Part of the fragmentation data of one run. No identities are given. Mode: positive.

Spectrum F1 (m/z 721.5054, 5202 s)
strong (>30%): 183.9982 661.5306 663.5573 703.1489 703.8223 704.7898
medium (5-30%): 457.4170 515.4553 517.4045 529.4135 533.5039 575.4453 589.6498 591.4300 597.6433 623.5596 647.4861 665.4471

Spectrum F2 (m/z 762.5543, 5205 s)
strong (>30%): 183.9644 663.4634
medium (5-30%): 607.3793 744.4910 745.7546
weak (<5%): 577.5917 702.6005

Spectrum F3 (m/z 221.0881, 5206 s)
strong (>30%): 118.9837 221.0877
medium (5-30%): 161.0305 179.0412
weak (<5%): 102.9525 104.9681 116.9681 132.9993 160.9265

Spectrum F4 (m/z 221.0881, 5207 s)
strong (>30%): 203.1592
medium (5-30%): 118.9987 137.0727 151.0920 161.0419 163.1810 165.1233 175.2277 178.0985 179.1223 193.1558 205.1447
weak (<5%): 109.1031 111.1245 121.1417 139.0735 162.1228 204.2045

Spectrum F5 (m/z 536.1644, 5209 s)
strong (>30%): 149.0447 281.0508 299.0615 415.0362
medium (5-30%): 147.0654 167.0551 221.0839 223.0633 239.0945 326.9658 341.0173 344.9758 359.0280 417.8561 476.8695
weak (<5%): 100.1121 225.0428

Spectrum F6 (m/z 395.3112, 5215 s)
strong (>30%): 335.2499 377.2703
medium (5-30%): 109.1374 111.0943 123.0330 125.0706 151.1415 165.0918 181.1236 193.2002 235.2261 307.2426 321.2326 333.3810 337.2876 349.2822 359.3456 378.2951

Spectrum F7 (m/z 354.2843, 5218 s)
strong (>30%): 103.0464 175.0744
medium (5-30%): 336.3905 337.2489

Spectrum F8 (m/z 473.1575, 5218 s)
strong (>30%): 195.0359 237.0829
medium (5-30%): 103.0754 116.9681 123.0415 209.0780 255.1194 267.1203 296.9406 361.1562 417.2182
weak (<5%): 100.1122 137.0563 181.0840 195.0991 281.1350

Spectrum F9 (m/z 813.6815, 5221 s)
strong (>30%): 183.9718
medium (5-30%): 628.5599 795.7054
weak (<5%): 673.6385 753.6537 754.6321 794.8297

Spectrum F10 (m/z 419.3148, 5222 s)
strong (>30%): 127.0610 275.0741
medium (5-30%): 85.0871 148.9518 261.1230 289.1168 293.1323 331.2793 377.0297 401.2865
weak (<5%): 140.9891 345.3115 359.1428 361.1267 363.1628 402.3162

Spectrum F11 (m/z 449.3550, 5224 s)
strong (>30%): 141.0552 142.0918 289.1171 290.1453 291.1232 308.2336 309.2542 389.2517 431.3542
medium (5-30%): 85.0966 86.0992 99.0931 100.1279 143.1353 307.1871 391.4005 432.2761 433.1134

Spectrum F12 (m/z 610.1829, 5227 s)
strong (>30%): 285.0092 355.0693
medium (5-30%): 149.0447 221.0839 239.0943 266.9985 281.0508 283.2629 299.0612 344.9752 400.9837 415.0362 418.9952
weak (<5%): 100.1121 167.0550

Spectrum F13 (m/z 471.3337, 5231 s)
strong (>30%): 271.2571 341.2569 397.3811 413.2531 453.3739
medium (5-30%): 253.2154 265.2755 270.3351 281.0689 283.2935 330.2798 331.2178 339.2517 383.2845 411.3259 429.2836 436.4032 454.2947

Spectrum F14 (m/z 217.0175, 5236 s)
strong (>30%): 155.0117 157.0371 158.0469 173.1388 175.9728 199.1240
medium (5-30%): 109.1114 111.1311 115.1525 129.0306 135.0644 143.0611 147.1027 159.1088 161.1452 175.1184 189.1487 200.0945

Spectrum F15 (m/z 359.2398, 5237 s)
strong (>30%): 341.2981 359.2446
medium (5-30%): 211.0959 271.1471 299.0371 303.0898 342.1404
weak (<5%): 136.9370 169.0154 215.0816 229.1383 237.1266 255.1231 285.3100 301.2313 314.3449 317.0553 323.2405

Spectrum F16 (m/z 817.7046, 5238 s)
strong (>30%): 184.0252 799.6824
medium (5-30%): 185.0199 186.0842 677.7333 687.6089 757.7491 758.6467 759.6488 775.6421 800.8210
weak (<5%): 545.2764 631.0323 632.5886 676.6807 729.6493 743.5154 781.8315

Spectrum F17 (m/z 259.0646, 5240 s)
strong (>30%): 156.9283 217.1378 241.1163
medium (5-30%): 143.0309 149.0816 175.2237 184.1127 185.1504 197.1399 199.1343 201.1668 213.1361 216.2223 227.2412 229.2312 239.0958 242.2338
weak (<5%): 113.0037

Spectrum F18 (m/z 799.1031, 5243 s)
strong (>30%): 184.0731
medium (5-30%): 146.9816 164.0081 185.0761 314.9236 429.0649 593.5915 739.5605 740.5615
weak (<5%): 100.1115 109.1011 120.9656 150.8607 395.2537 401.8534 527.4382 777.8548

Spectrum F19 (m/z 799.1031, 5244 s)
strong (>30%): 739.6368 740.7014 755.5834 780.7471 781.7720
medium (5-30%): 184.0848 511.1861 605.1294 653.5110 657.7513 658.7849 667.5696 669.5251 711.8125 737.8546 738.6772 741.6544 756.6165

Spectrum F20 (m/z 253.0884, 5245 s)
strong (>30%): 210.9747 235.0856
medium (5-30%): 168.9591 193.0444 195.0449 207.1773 217.1683 235.9692
weak (<5%): 123.1256 137.0811 175.0028 179.0990 197.1556 225.1682

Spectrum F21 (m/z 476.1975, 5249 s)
strong (>30%): 369.1434 459.1937
medium (5-30%): 220.9751 420.2829 443.1937 457.5442
weak (<5%): 295.0848 416.1800

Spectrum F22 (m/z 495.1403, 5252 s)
strong (>30%): 259.0646
medium (5-30%): 383.1402 439.2025

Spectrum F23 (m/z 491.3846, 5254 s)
strong (>30%): 431.3001 473.3392
medium (5-30%): 193.1389 297.1715 329.0832 377.3126 391.2243 392.3581 403.3078 417.4264 433.3374 435.2621 445.4348 446.3905 450.0384 455.3749 474.3362 482.8762

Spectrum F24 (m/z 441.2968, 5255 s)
strong (>30%): 283.2244 381.2112 423.3297 424.3383
medium (5-30%): 185.0346 197.1547 237.1235 251.1635 269.2056 301.1432 309.1859 311.2206 315.1218 353.2213 367.2493 383.3260 395.3543 396.2998

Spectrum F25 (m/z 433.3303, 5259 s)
strong (>30%): 127.0699 141.0829 275.0898 289.1005 320.9284 322.9140
medium (5-30%): 85.0992 99.0975 148.9773 210.9481 293.1595 307.1575 319.0121 321.9643 415.2894 416.2313
weak (<5%): 373.2714 375.3177

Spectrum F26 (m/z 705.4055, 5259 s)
strong (>30%): 184.0730 259.0644
medium (5-30%): 123.0414 185.0767 255.1241 453.2199 469.3283 579.3624
weak (<5%): 100.1124 181.0832 211.0938 245.1478

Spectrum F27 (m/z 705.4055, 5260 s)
strong (>30%): 259.0625 469.3815
medium (5-30%): 184.0374 575.4619 579.4128 631.5865 645.5790 687.6448
weak (<5%): 517.4293 617.5795 647.4950 686.6580 688.6927

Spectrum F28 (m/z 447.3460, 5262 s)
strong (>30%): 141.0162 289.0599
medium (5-30%): 85.1183 99.1044 148.9357 307.1481 431.1013

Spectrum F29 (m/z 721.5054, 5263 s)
strong (>30%): 183.9929 597.5531 661.4436 703.5316
medium (5-30%): 485.3783 489.3899 531.4920 533.3961 575.3942 580.6559 595.3484 647.4781 663.6278 665.5668 675.6631 679.9116 685.8441 704.7634

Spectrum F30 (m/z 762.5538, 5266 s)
strong (>30%): 184.0031 663.4851
medium (5-30%): 607.4690 744.7432
weak (<5%): 577.6804 702.5908 745.8602

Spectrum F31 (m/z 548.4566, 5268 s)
strong (>30%): 449.5013 530.4766 531.4333
medium (5-30%): 305.0928 306.2102 418.3604 436.4178 448.4042 461.4425 467.4731 472.5182 474.4868 475.4537 488.5251 489.4734 490.5263 493.3763 513.5768

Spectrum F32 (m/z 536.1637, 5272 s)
strong (>30%): 149.0447 281.0510 299.0615 415.0362
medium (5-30%): 167.0552 221.0839 223.0632 239.0943 326.9654 341.0173 344.9759 359.0280 417.8574 476.8688
weak (<5%): 100.1120 147.0655 225.0424

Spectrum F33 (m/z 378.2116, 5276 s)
strong (>30%): 360.3134 361.2370
medium (5-30%): 97.1094 99.0672 111.0894 115.1127 123.1322 141.1616 248.2645 289.2670 293.2212 318.3109 319.2021 320.3127 332.4056 336.3247 343.2035 359.3258

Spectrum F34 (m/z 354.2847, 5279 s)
strong (>30%): 103.0498 175.0208
medium (5-30%): 336.3841 337.1913

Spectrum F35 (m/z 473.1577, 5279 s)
strong (>30%): 195.0356 237.0822
medium (5-30%): 103.0754 116.9677 255.1203 267.1197 296.9410 361.1542 417.2182
weak (<5%): 123.0416 134.9789 137.0574 167.1534 209.0777 325.1615 332.1778 341.1545

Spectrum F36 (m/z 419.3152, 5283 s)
strong (>30%): 127.0564 275.0556
medium (5-30%): 71.0883 141.1054 148.9138 261.0563 289.0931 293.1174 359.2801 363.2330 401.2195 402.3116
weak (<5%): 271.1820 273.9176 331.2119 361.1803 377.1020

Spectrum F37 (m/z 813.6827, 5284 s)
strong (>30%): 183.9624 795.7782
medium (5-30%): 628.5522 753.7133 795.1005
weak (<5%): 673.6036 754.5878

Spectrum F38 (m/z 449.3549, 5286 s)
strong (>30%): 141.1070 142.1064 289.2491 290.1887 291.1589 309.1989 431.3403 449.3513
medium (5-30%): 85.0787 86.0978 99.1193 100.0883 143.1168 308.2681 389.3130 413.4063 432.3137 433.1401

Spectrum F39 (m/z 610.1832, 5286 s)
strong (>30%): 285.0096 355.0695
medium (5-30%): 149.0448 221.0840 239.0947 281.0511 283.2628 299.0616 344.9757 400.9841 415.0364 418.9948
weak (<5%): 100.1121 167.0554 266.9986

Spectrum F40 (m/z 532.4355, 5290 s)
strong (>30%): 100.1120
medium (5-30%): 123.0798 133.0851 151.1458 165.0901 181.0829 233.1884 237.0379 277.2148 387.7125 413.8620
weak (<5%): 130.0763 160.8975 257.0094

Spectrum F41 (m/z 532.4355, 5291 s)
strong (>30%): 514.4584 515.3704
medium (5-30%): 433.4988 472.4171 474.4153 497.3523
weak (<5%): 123.0959 236.2096 311.1476 349.4143 402.2671 415.3032 431.9238 451.2912 458.3875 473.3088 488.4684 490.2993

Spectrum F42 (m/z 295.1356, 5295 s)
strong (>30%): 206.9810 237.0386 277.1692
medium (5-30%): 221.1007 235.1721 249.1568 253.1608 259.2013 278.1792
weak (<5%): 123.0790 137.1425 149.1359 159.1506 177.0611 179.1439 209.0695 219.1929 267.2563

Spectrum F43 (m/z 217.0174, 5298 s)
strong (>30%): 155.0526 157.1361 173.0261 175.0531 175.9300 199.0433
medium (5-30%): 109.0135 115.0738 143.0447 147.0401 156.0562 158.0148 161.1382 171.1218 174.0048 185.0700 189.0707 200.0877

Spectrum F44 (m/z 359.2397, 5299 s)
strong (>30%): 341.3166 342.2472
medium (5-30%): 123.0863 137.0835 177.1861 193.0959 197.1457 211.1230 237.2543 261.3179 271.1072 283.2961 285.1782 299.1118 301.2189 303.3657 317.2117 323.3714

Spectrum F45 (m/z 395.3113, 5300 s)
strong (>30%): 377.2940
medium (5-30%): 109.0385 123.1380 125.0887 151.0458 165.1555 179.2049 193.0926 223.1130 293.0807 307.1732 333.2571 335.2495 337.1845 349.2703 352.8861 359.2646 378.2120

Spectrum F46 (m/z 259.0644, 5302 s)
strong (>30%): 157.0476 217.0006 241.1784 242.0676
medium (5-30%): 119.0285 151.1057 161.0845 167.0716 175.1426 185.2031 189.2094 197.0021 199.1606 201.1565 202.2228 224.2009 231.1339 243.1403

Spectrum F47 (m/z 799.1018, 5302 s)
strong (>30%): 184.0730
medium (5-30%): 100.1120 120.9659 146.9816 185.0782 314.9246 429.0640 593.5850 657.5148 739.5564
weak (<5%): 124.9986 164.0068 181.0833 452.1916 459.3914 459.7124 547.9774 716.5308

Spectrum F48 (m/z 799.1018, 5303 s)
strong (>30%): 184.0891 739.7050 740.6768 755.5118 780.7405 781.7498
medium (5-30%): 429.2136 604.9659 657.7428 658.7697 711.6482 737.2233 737.9265 739.0237 756.6545 762.8501 763.7235 769.6223

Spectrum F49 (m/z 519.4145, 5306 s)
strong (>30%): 459.3021 501.4173 519.4141
medium (5-30%): 283.1793 313.1664 387.1964 403.2763 405.1312 431.3804 443.3248 445.2772 457.4677 460.3047 461.2865 483.4599 500.4608 502.3021 503.2198

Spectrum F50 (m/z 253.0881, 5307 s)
strong (>30%): 211.0050 235.1707
medium (5-30%): 169.0854 193.0068 195.0661 207.1698 217.1623
weak (<5%): 123.1055 179.1280 197.0821 225.1810

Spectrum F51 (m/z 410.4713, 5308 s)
strong (>30%): 216.9152 392.2834 393.2898
medium (5-30%): 100.1238 123.0054 237.1288 278.1967 322.3438 323.2058 350.2618 351.1600 352.3392 353.2470 365.3140 369.1443 374.2699 375.3156
weak (<5%): 311.3035

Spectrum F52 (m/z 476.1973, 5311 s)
strong (>30%): 459.2081
medium (5-30%): 221.0454 295.0729 369.1127 420.2645 443.1743 458.5629
weak (<5%): 457.4572

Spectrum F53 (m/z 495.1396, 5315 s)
strong (>30%): 259.0648
medium (5-30%): 383.1404 439.2027

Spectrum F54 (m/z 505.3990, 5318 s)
strong (>30%): 417.4574 445.2607 447.2166 487.5233
medium (5-30%): 153.1205 281.3266 283.1502 319.1640 345.9600 351.2232 416.4336 419.9280 431.3904 459.4303 460.3435 486.7383 488.3035 496.9881

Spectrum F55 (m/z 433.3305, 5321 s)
strong (>30%): 127.0466 141.0501 275.0781 289.0826 320.9032 322.9149
medium (5-30%): 85.1183 99.0712 148.9733 208.9072 210.8541 293.1231 307.1301 318.9876 345.1813 373.3095 415.2306 416.3073

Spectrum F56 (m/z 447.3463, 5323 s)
strong (>30%): 141.0622 289.0699
medium (5-30%): 85.0557 99.0749 307.1344
weak (<5%): 148.9614 431.1022

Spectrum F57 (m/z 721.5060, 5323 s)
strong (>30%): 184.0730
medium (5-30%): 185.0766

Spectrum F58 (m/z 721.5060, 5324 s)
strong (>30%): 184.0179 661.4729 703.6533
medium (5-30%): 184.9958 475.4944 517.5032 533.4688 547.3939 559.4886 573.3665 591.4574 597.6196 633.5951 647.1272 663.4380 677.5190 685.6173 704.7725

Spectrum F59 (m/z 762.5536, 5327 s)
strong (>30%): 184.0028 663.4536
medium (5-30%): 607.4097 744.7822
weak (<5%): 577.5686 664.3445 702.6687 744.0482

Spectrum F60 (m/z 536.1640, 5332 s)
strong (>30%): 149.0448 281.0511 299.0617 415.0366
medium (5-30%): 147.0656 167.0552 221.0839 223.0633 239.0946 326.9654 341.0175 344.9760 359.0285 417.8568 476.8701
weak (<5%): 100.1122 225.0426

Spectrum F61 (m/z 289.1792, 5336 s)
strong (>30%): 106.0560 229.0004 271.1289
medium (5-30%): 89.0974 107.0651 186.9236 191.2376 201.1382 204.9937 225.1235 230.1028 231.0484 233.0615 243.2307 247.0318 253.1713 261.2022 272.1712

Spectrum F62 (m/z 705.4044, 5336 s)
strong (>30%): 184.0729 259.0645
medium (5-30%): 123.0410 181.0837 185.0768 453.2197 469.3282
weak (<5%): 95.1313 139.0721 183.8693 195.0991 255.1204 283.9940 327.0783 506.8899 558.5723 600.7375 688.8515

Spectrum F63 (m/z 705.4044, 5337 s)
strong (>30%): 259.0096 469.3637
medium (5-30%): 183.9999 579.4049 631.5488 645.4324 687.6624
weak (<5%): 559.3922 575.3901 646.6015 688.6555

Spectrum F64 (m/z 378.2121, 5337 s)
strong (>30%): 97.0650 99.0441 100.1114 123.0806 170.9597 176.0327 196.8069 209.0933 290.2512 341.2956 359.2570 360.2607 368.6621 369.7087
medium (5-30%): 113.9470 125.0863 253.9102 278.1555

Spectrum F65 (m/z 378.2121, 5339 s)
strong (>30%): 360.3098 361.2425
medium (5-30%): 97.1021 99.1077 100.1174 113.0536 115.1292 122.9370 220.0847 289.2761 293.1620 318.0848 319.1058 320.1079 321.3174 342.2334 343.1447 359.2569

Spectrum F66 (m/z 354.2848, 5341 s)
strong (>30%): 103.0409 175.0422 337.1920
medium (5-30%): 336.3617

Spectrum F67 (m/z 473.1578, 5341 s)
strong (>30%): 195.0355 237.0828
medium (5-30%): 103.0753 116.9678 209.0783 255.1189 267.1203 296.9409 341.1550 361.1581 417.2184
weak (<5%): 100.1117 123.0414 181.0830 183.0627 281.1356 325.1616

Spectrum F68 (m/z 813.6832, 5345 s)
strong (>30%): 184.0435
medium (5-30%): 628.6315 753.5331 795.7886
weak (<5%): 673.6927 754.6823 795.1034 796.6603

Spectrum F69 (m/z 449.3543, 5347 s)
strong (>30%): 141.0943 142.1058 289.2679 290.2026 291.1879 309.2143 389.2464 431.3602
medium (5-30%): 85.1051 99.1158 100.0945 143.1129 307.1792 308.2496 361.3305 391.3506 432.2038 433.1450

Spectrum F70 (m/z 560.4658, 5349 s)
strong (>30%): 100.1121
medium (5-30%): 123.0406 180.0322 181.0843 187.8368 187.8499 234.9906 457.8094 538.5773

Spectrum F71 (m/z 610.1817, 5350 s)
strong (>30%): 285.0092 355.0693
medium (5-30%): 149.0446 221.0838 239.0943 266.9989 281.0508 283.2629 299.0614 344.9755 400.9842 415.0362 418.9946
weak (<5%): 167.0550

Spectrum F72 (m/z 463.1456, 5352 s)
strong (>30%): 445.9153
medium (5-30%): 403.3702 444.3751
weak (<5%): 305.2217 405.3005

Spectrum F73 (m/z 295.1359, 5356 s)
strong (>30%): 206.9980 237.0453 277.1520
medium (5-30%): 122.9356 149.1547 151.1100 179.1021 193.0564 208.9650 221.1228 225.0787 235.0394 253.1608 259.2528 267.2670 278.2195
weak (<5%): 137.1350 249.2236

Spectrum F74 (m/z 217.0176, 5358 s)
strong (>30%): 157.1632 173.0887 199.1255
medium (5-30%): 111.1280 115.0976 121.1208 129.0377 133.1288 147.0332 155.0833 157.9667 159.0629 161.1973 175.0782 175.9312 183.1956 185.2102 200.0727

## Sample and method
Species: Mus musculus
MS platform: LTQ Orbitrap Velos Pro
Sample: material: lung; method: lipidomics LC-MS/MS positive mode, LTQ Orbitrap Velos Pro; time: 7 days
Dataset: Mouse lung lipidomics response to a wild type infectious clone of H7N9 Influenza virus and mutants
